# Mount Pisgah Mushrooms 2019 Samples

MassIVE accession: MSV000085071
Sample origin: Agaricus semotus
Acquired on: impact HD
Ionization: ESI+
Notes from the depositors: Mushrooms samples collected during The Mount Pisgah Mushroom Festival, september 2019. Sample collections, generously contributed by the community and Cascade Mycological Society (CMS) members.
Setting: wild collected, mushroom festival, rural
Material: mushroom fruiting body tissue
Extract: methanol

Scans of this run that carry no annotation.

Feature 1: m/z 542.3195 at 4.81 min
86.0657	79
95.0561	30
104.0780	32
146.9581	999
164.9708	43
184.0537	202
240.0837	33
337.2643	713
338.2676	150
359.2469	69
483.2448	600
484.2480	146
485.2510	32
542.3204	220

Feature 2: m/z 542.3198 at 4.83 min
98.0301	92
104.0783	155
109.0734	100
116.0430	370
146.9582	759
184.0529	999
185.0581	85
209.0886	136
232.0924	103
267.0979	173
276.1405	87
334.1463	159
337.2649	514
381.3097	130
424.3153	119
439.2237	90
483.2466	538
540.3795	291

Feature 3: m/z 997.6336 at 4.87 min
104.0786	86
184.0534	167
502.3266	45
520.3375	999
521.3408	290
522.3432	54

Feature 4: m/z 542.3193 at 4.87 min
86.0653	49
104.0786	361
146.9582	188
184.0532	92
337.2640	121
483.2446	999
484.2482	256
485.2508	41
542.3197	140

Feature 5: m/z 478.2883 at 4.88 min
81.0381	51
95.0553	66
109.0740	40
123.0898	34
173.0004	40
196.0548	91
263.2226	38
306.2684	139
337.2638	999
338.2679	210
339.2700	36
458.2995	38
475.3475	147
476.3528	75

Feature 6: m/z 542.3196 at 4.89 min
86.0659	44
104.0785	392
110.0321	35
146.9582	225
184.0533	99
209.0892	48
337.2639	166
338.2671	41
439.2159	35
457.2275	72
473.1950	43
483.2451	999
484.2483	270
485.2505	48
542.3193	125

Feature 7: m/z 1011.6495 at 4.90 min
104.0785	115
154.9879	51
184.0538	197
237.2055	37
311.2464	58
337.2639	92
391.2174	54
492.3051	61
502.3253	53
520.3381	999
521.3403	272
522.3452	47

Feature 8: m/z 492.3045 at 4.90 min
81.0385	52
95.0555	87
98.9549	36
109.0744	59
121.0739	44
123.0905	42
133.0775	53
136.9757	55
138.9550	47
147.0935	40
156.9678	99
175.1275	35
184.0529	67
194.9856	35
212.9981	194
263.2220	71
337.2643	999
338.2671	203

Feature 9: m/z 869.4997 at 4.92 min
154.9877	169
173.0000	61
245.2113	76
263.2229	244
264.2263	49
337.2641	999
338.2675	233
339.2706	30
417.2336	68

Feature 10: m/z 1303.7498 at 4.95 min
154.9877	389
173.0001	128
245.2114	191
246.2150	39
263.2231	747
264.2267	146
337.2643	999
338.2678	219
417.2339	730
418.2375	174
435.2450	58

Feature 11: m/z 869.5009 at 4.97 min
98.9552	53
151.1251	30
154.9878	455
173.0003	127
245.2117	191
246.2149	38
263.2232	581
264.2266	115
337.2644	999
338.2677	231
417.2341	158
418.2378	36

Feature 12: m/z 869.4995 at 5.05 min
98.9550	54
154.9875	454
173.0000	124
245.2113	194
246.2143	38
263.2228	579
264.2267	117
337.2640	999
338.2676	237
417.2340	155
418.2366	38

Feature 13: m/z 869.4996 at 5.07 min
98.9549	56
154.9877	446
172.9997	127
245.2110	187
246.2144	38
263.2227	579
264.2262	110
337.2640	999
338.2675	225
417.2337	145
418.2379	33

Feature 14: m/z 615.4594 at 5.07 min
301.2018	104
317.1978	292
318.2009	61
319.2136	999
320.2169	196
613.4216	44

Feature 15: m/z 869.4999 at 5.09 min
98.9546	52
154.9876	475
172.9999	144
245.2113	177
246.2147	34
263.2230	575
264.2265	118
337.2639	999
338.2671	246
339.2740	38
417.2332	147
418.2384	34

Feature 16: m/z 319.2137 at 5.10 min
93.0391	42
95.0561	60
107.0563	53
109.0365	135
109.0727	54
121.0742	42
123.0544	516
123.0895	49
133.0769	54
135.0557	95
149.0708	55
179.1229	999
180.1248	68
187.1288	103
265.1662	282
285.1770	48
317.1978	76
319.2128	62

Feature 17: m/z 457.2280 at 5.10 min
81.0381	83
95.0564	128
107.0570	52
109.0726	66
120.9392	113
121.0749	59
129.0294	70
133.0777	63
176.9737	69
194.9836	347
263.2216	49
335.2055	55
337.2632	674
338.2669	121
339.2686	71
377.2600	109
439.2195	124
457.2293	999

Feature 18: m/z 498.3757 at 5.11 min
144.0782	56
236.1334	999
237.1369	116
480.3646	207
481.3676	56
498.3757	978

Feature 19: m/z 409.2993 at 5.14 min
81.0378	42
83.0287	38
84.0133	130
84.0499	48
129.0398	112
130.0249	635
130.0611	76
131.0278	50
146.0572	47
147.0533	133
263.1277	999
264.1316	173
289.1329	377
290.1379	102
295.1202	146
302.1635	59
305.1300	43
391.2917	35

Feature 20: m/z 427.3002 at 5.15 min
86.0661	93
93.0398	60
95.0560	70
107.0577	66
120.0544	999
121.0573	97
132.0761	108
135.0928	51
149.0031	109
149.1100	57
166.0317	302
166.0649	513
167.0683	65
179.1228	94
261.2061	51
318.2685	68
364.2769	561
365.2795	163

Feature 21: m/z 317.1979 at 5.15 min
81.0373	22
105.0077	31
105.0412	24
109.0738	50
121.0749	20
123.0906	52
131.0612	25
135.0564	29
160.0407	23
175.1286	19
187.0924	31
187.1270	20
203.0997	489
204.1036	68
212.0891	21
273.2041	31
315.1823	24
317.1985	999

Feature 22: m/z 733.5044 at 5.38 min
98.9549	73
154.9876	924
173.0001	144
209.0896	167
245.2106	86
247.2273	98
263.2229	224
265.2388	395
266.2424	81
279.2183	171
319.2142	69
337.2638	425
338.2671	105
339.2797	999
340.2828	222
419.2500	197
437.2803	81
441.2568	89

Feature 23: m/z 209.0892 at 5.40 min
77.0065	149
78.0136	85
79.0225	64
95.0195	74
104.0209	191
105.0262	122
106.0368	999
107.0398	54
209.0892	295

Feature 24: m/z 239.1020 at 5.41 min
77.0061	140
79.0218	291
91.0230	112
92.0184	143
95.0188	139
105.0159	135
106.0372	607
107.0210	999
107.0552	99
108.0267	112
118.0380	125
120.0183	116
134.0351	456
135.0426	606
136.0460	152
194.0642	98
209.0828	135
210.0858	158

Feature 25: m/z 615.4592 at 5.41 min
317.1979	190
318.2023	42
319.2137	999
320.2172	193

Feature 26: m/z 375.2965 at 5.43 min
157.0782	362
195.0971	230
197.1124	113
207.0992	120
208.1054	154
209.1137	329
210.1201	117
211.1294	177
221.1156	126
222.1223	91
223.1304	353
234.1240	140
235.1318	615
236.1377	165
249.1483	765
250.1555	791
251.1630	406
375.2963	999

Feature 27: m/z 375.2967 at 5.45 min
69.0372	126
157.0790	431
195.0978	359
197.1127	157
207.0985	195
208.1065	223
209.1148	469
210.1187	173
211.1290	220
221.1152	246
223.1310	360
234.1236	172
235.1326	839
236.1367	221
249.1489	799
250.1558	772
251.1627	471
375.2959	999

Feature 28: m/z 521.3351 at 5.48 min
94.0351	174
119.0341	53
120.0175	147
121.0258	260
122.0336	281
184.0532	233
209.0888	52
225.0857	71
237.0864	999
238.0901	209
307.1683	103
337.2630	59
351.1977	71
379.1940	108
475.3270	94
485.3136	86
493.3379	98
503.3229	112

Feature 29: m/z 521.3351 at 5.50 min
94.0351	140
119.0342	46
120.0177	95
121.0256	156
122.0332	184
184.0530	150
209.0891	41
210.0956	43
237.0861	999
238.0898	175
239.0993	40
279.1728	40
307.1693	96
321.1852	53
337.2634	40
475.3276	57
485.3130	50
503.3240	63

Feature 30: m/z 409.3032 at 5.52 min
86.0297	665
105.0413	514
107.0578	527
131.0604	548
133.0750	589
145.0771	939
147.0925	679
157.0788	999
159.0938	579
171.0961	521
183.0968	577
185.1119	488
197.1130	696
211.1291	561
223.1312	732
237.1473	545
391.2918	489
409.3055	727

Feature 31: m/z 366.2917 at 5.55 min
67.0206	37
79.0222	37
81.0378	136
86.0291	999
87.0131	188
87.0322	57
91.0240	33
93.0406	49
95.0561	125
104.0420	220
105.0422	39
107.0579	36
109.0733	51
133.0757	42

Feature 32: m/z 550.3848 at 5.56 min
86.0654	44
104.0787	248
124.9744	38
184.0530	999
185.0560	55
225.0852	31
532.3735	46
547.3581	39
550.3847	190

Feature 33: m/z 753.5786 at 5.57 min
184.0526	999
209.0882	213
223.0706	163
321.2288	480
322.2352	137
337.2631	232
388.2732	534
389.2797	256
415.1447	164
455.2693	643
456.2731	160
457.2310	482
457.2860	186
459.3113	204
599.5019	275
750.4640	177
751.4284	288
751.5143	234

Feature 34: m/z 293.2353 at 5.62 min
67.0196	89
81.0379	243
91.0239	120
93.0399	160
95.0556	334
107.0570	184
109.0373	83
109.0740	220
119.0595	83
122.0471	84
133.0781	111
135.0539	116
137.0704	100
147.0942	115
149.1102	91
151.0886	999
152.0920	145
291.1513	219

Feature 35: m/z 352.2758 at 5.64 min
67.0215	109
79.0223	251
81.0383	456
90.0245	999
91.0238	158
93.0406	129
95.0557	768
96.0596	152
105.0422	226
107.0572	185
109.0726	501
119.0577	116
121.0736	182
133.0759	231
135.0937	140
147.0933	183
149.1108	125
309.1613	312

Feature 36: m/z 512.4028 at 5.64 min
86.0654	999
87.0686	63
132.0751	78
143.0940	110
171.0912	33
199.1609	31
211.1888	100
240.2163	37
245.1700	195
246.1747	33
268.2119	51
294.1214	67
363.2063	156
389.1960	30
509.3172	83
510.3334	60

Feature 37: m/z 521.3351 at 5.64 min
94.0354	79
104.0789	38
120.0178	71
121.0254	121
122.0334	146
184.0535	210
209.0899	41
237.0866	999
238.0894	173
239.0976	36
307.1699	84
321.1844	38
337.2647	77
475.3291	56
485.3125	54
503.3251	39
519.3622	52

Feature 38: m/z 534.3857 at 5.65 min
121.0496	229
133.0637	70
135.0916	120
184.0538	133
209.0887	60
225.0851	999
226.0900	97
232.0925	194
233.0968	60
250.1037	95
308.2101	126
333.2333	76
421.2979	290
531.3323	166
531.3857	104
532.3226	102
532.3758	85
534.3849	422

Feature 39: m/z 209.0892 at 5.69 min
77.0064	180
78.0135	95
79.0216	91
95.0193	74
104.0209	205
105.0214	100
106.0368	999
107.0406	97
209.0887	342

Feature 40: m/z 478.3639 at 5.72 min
214.0897	6
299.1762	23
300.1787	5
326.2011	6
338.2014	85
339.2047	17
352.2175	6
353.2253	114
354.2292	26
463.3400	6
478.3641	999

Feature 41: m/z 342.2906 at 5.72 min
86.0294	432
87.0134	117
92.0200	85
104.0420	132
118.0263	67
119.0332	216
120.0412	83
121.0746	50
195.0743	137
196.0792	53
208.0806	112
211.0937	54
222.0846	397
223.0927	999
224.0984	205
238.0780	62
239.0912	72
283.2480	69

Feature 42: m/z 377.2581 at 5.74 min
157.0792	163
159.0948	55
169.0793	61
195.0972	122
207.0978	58
208.1060	55
209.1141	197
211.1290	70
221.1153	98
222.1227	61
223.1306	161
235.1320	291
236.1385	103
249.1483	335
250.1555	325
251.1635	207
375.2964	401
377.2570	999

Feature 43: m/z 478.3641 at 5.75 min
105.0415	10
199.1265	8
251.0308	42
252.0367	11
299.1747	22
307.0984	52
308.0986	9
337.2627	16
338.2007	80
339.2055	22
352.2194	8
353.2260	120
354.2282	23
355.2341	7
363.1631	44
364.1658	21
463.3431	9
478.3636	999

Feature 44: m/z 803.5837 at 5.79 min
146.9574	95
184.0526	715
327.1505	131
337.2633	122
374.2522	68
374.2949	70
377.2574	132
400.2817	72
422.2603	113
449.2990	999
450.3039	311
451.3084	99
491.3682	319
492.3736	103
613.4817	180
621.4867	69
654.4152	161
801.4985	74

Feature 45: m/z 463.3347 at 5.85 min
95.0568	30
98.9552	59
146.0365	58
154.9878	88
159.0689	66
183.0787	33
188.0508	148
367.3124	121
461.3180	999
463.3339	808

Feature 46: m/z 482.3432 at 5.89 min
97.9941	32
116.0068	42
124.0498	59
142.0618	107
184.0766	170
202.0888	999
203.0924	101
220.1007	113

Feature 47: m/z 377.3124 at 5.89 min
107.0571	78
121.0748	51
142.0528	69
149.1083	113
155.0625	55
157.0785	999
158.0822	119
159.0943	581
160.0976	67
171.0956	98
183.0971	52
197.1137	77
211.1294	61
237.1471	66
251.1640	99
252.1714	82
253.1794	84
377.3121	672

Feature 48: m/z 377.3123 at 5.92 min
121.0741	116
157.0784	999
158.0815	205
159.0946	478
171.0948	121
195.0971	125
197.1128	171
209.1142	144
211.1289	165
223.1313	197
234.1234	98
235.1315	359
249.1484	348
250.1546	243
251.1635	271
253.1767	87
375.2963	355
377.3116	562

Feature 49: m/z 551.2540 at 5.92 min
104.0786	130
106.0372	69
184.0530	394
187.0662	59
195.0729	69
209.0509	202
209.0892	999
210.0911	163
222.0854	117
223.0933	641
224.0979	114
238.0811	39
251.0902	42
327.1502	242
328.1515	50
343.1440	80
489.3068	43
549.3715	54

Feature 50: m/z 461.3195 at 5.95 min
81.0413	24
93.0385	32
97.0730	23
119.0590	18
121.0764	18
145.0760	20
149.0682	22
159.0937	25
163.1257	24
167.0121	25
173.0772	18
191.0885	29
210.0876	23
239.0956	21
315.2197	25
341.1652	19
459.3062	31
461.3189	999

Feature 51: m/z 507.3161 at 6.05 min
187.0667	414
188.0699	59
205.0787	99
227.0624	999
228.0655	126
507.3148	57

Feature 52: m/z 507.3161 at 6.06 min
187.0667	451
188.0704	90
205.0792	103
227.0626	999
228.0654	116
447.2818	93
448.2853	33
505.3461	70
507.3146	54

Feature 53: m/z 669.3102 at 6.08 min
106.0372	70
194.0690	56
195.0721	65
196.0950	49
197.0876	64
209.0892	40
221.0778	37
222.0854	158
223.0925	504
224.1003	239
293.1966	75
314.1539	104
327.1501	999
328.1536	225
341.1308	55
342.1360	44
343.1471	74
667.4230	48

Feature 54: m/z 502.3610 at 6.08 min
104.0429	48
106.0361	59
109.0742	47
135.0900	45
143.0569	48
149.1100	58
187.0670	999
188.0690	106
205.0789	241
206.0783	49
209.0890	175
227.0610	68
337.2653	60
429.2708	45
447.2822	50
463.2737	65
487.3331	109
499.3314	86

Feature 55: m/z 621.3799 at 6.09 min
89.0079	49
91.0241	64
105.0422	24
117.0425	28
125.0330	24
131.0607	45
135.0305	312
136.0343	32
143.0615	38
173.1124	22
393.9644	41
415.9650	21
455.9832	30
475.9891	45
477.9861	59
540.0032	170
558.0160	68
621.3800	999

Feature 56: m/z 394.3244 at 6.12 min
90.0606	78
114.0639	999
115.0666	72
132.0766	924
133.0792	67
157.0778	93
159.0935	64
172.0909	225
174.1058	69
209.1149	73
213.1456	60
235.1307	56
249.1485	79
250.1570	60
251.1624	86
337.2995	150
375.2964	60
392.3236	893

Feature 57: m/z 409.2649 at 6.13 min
95.0561	300
114.0640	946
131.0591	171
132.0768	999
143.0621	147
147.0938	219
157.0773	198
161.1105	171
169.0811	159
185.1122	146
197.1134	203
209.1131	165
235.1329	166
241.1429	152
251.1634	196
269.1738	293
325.2002	206
407.2509	385

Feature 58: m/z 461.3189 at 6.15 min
104.0206	76
121.0493	25
145.0521	132
163.0645	822
164.0676	67
185.0485	102
416.2872	34
418.3033	38
459.3041	56
461.3185	999

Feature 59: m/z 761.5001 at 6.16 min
149.1099	125
163.9856	194
184.0526	655
263.2220	163
277.2037	169
337.2641	172
491.3692	999
492.3728	394
531.4008	228
545.4182	973
546.4228	374
575.5011	410
576.5077	133
599.4996	118
600.5043	225
613.4849	491
614.4849	195
621.4868	144

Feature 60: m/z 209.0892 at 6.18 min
77.0056	249
93.0232	56
95.0188	55
104.0224	185
105.0161	282
106.0367	999
107.0365	80
110.0337	55
121.0716	69
165.0480	68
209.0894	377

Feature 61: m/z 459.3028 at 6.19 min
99.0510	20
119.0569	34
120.9404	30
135.0922	53
141.0668	21
163.0654	56
173.1165	21
179.0479	45
184.0510	28
194.9831	68
238.0796	22
337.2633	93
338.2679	23
377.2574	41
457.2279	153
457.2807	32
457.3129	29
459.3014	999

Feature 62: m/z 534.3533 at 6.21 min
115.0117	27
121.0488	23
203.0633	129
204.0665	14
235.0917	180
236.0944	25
253.0948	21
257.0752	384
258.0794	36
355.0612	12
463.2997	25
464.3089	20
516.3404	27
531.3678	26
532.3395	39
534.3532	999

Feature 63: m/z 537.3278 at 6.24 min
95.0551	163
184.0527	193
245.2110	153
257.0752	460
279.2150	137
282.2659	228
355.0596	145
361.1933	181
397.3601	671
398.3633	155
400.2198	389
415.2470	503
416.2479	169
483.2426	215
493.2927	186
534.3793	999
535.3599	553
537.3306	216

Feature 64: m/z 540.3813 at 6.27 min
154.9887	40
366.3651	122
367.3665	45
397.3611	948
398.3647	215
399.3661	40
400.2168	41
415.2436	78
540.3817	999

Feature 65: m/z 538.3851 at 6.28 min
154.9870	73
216.0468	34
282.2664	35
366.3649	166
367.3693	42
397.3607	999
398.3645	248
399.3690	49
400.2186	51
415.2471	72

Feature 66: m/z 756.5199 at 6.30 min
109.0738	53
121.0744	51
184.0533	412
261.2072	88
263.2228	101
306.2683	62
317.2372	52
335.2477	115
337.2636	176
597.4869	999
598.4918	445
599.4996	294
600.5063	84
613.4828	135
614.4869	57
615.4988	359
616.5016	145
754.5413	95

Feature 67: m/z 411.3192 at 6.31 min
145.0769	57
147.0565	41
158.0500	33
173.0751	995
174.0787	143
175.0909	230
176.0950	32
187.0911	45
191.0870	999
192.0905	126
213.1101	58
215.1254	77
227.1268	35
231.1224	41
241.1415	35
393.3079	196
394.3105	54
411.3182	99

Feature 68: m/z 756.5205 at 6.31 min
95.0560	38
109.0736	38
121.0752	45
184.0531	284
261.2072	63
263.2237	78
317.2368	76
335.2480	87
337.2637	111
597.4866	999
598.4902	441
599.4999	202
600.5045	58
613.4815	140
614.4850	56
615.4973	237
616.5026	92
754.5443	69

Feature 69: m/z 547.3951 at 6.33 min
118.0592	64
122.0333	23
122.0701	35
135.0923	24
140.0449	109
184.0524	29
187.0672	112
205.0786	84
209.0934	22
337.2599	30
457.2268	25
527.3619	24
529.3283	23
529.3654	24
544.3697	70
545.2992	26
545.3782	408
547.3957	999

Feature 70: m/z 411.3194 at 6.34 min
69.0366	44
145.0779	63
147.0567	34
155.0630	38
158.0490	33
173.0748	999
174.0785	107
175.0900	200
187.0916	32
191.0870	848
192.0903	102
213.1105	52
215.1250	76
227.1258	34
267.1608	35
393.3085	134
394.3124	54
411.3191	70

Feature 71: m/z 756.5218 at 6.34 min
109.0724	42
123.0908	58
135.0923	48
184.0532	402
261.2068	61
263.2232	120
304.2507	42
317.2365	85
335.2507	48
337.2629	140
575.5033	71
597.4872	999
598.4917	416
599.5013	611
600.5048	219
613.4836	133
615.4951	51
754.5461	789

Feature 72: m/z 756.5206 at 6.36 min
95.0556	33
135.0925	36
184.0539	66
261.2072	62
263.2237	49
306.2679	48
317.2363	75
337.2643	73
597.4871	999
598.4904	459
599.4975	168
600.5041	51
613.4830	94
614.4863	39

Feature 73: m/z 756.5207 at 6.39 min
135.0915	36
184.0534	46
261.2070	58
263.2219	42
306.2674	34
317.2372	83
337.2643	55
597.4872	999
598.4909	432
599.4971	135
600.5030	32

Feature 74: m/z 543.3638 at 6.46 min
132.0547	14
241.1303	15
256.2451	10
263.1126	28
267.0977	19
338.2934	13
359.2510	13
434.2616	24
435.2637	47
436.2702	33
457.2254	11
483.2469	24
522.3160	105
523.3194	25
524.3314	11
540.5386	13
541.3707	17
543.3634	999
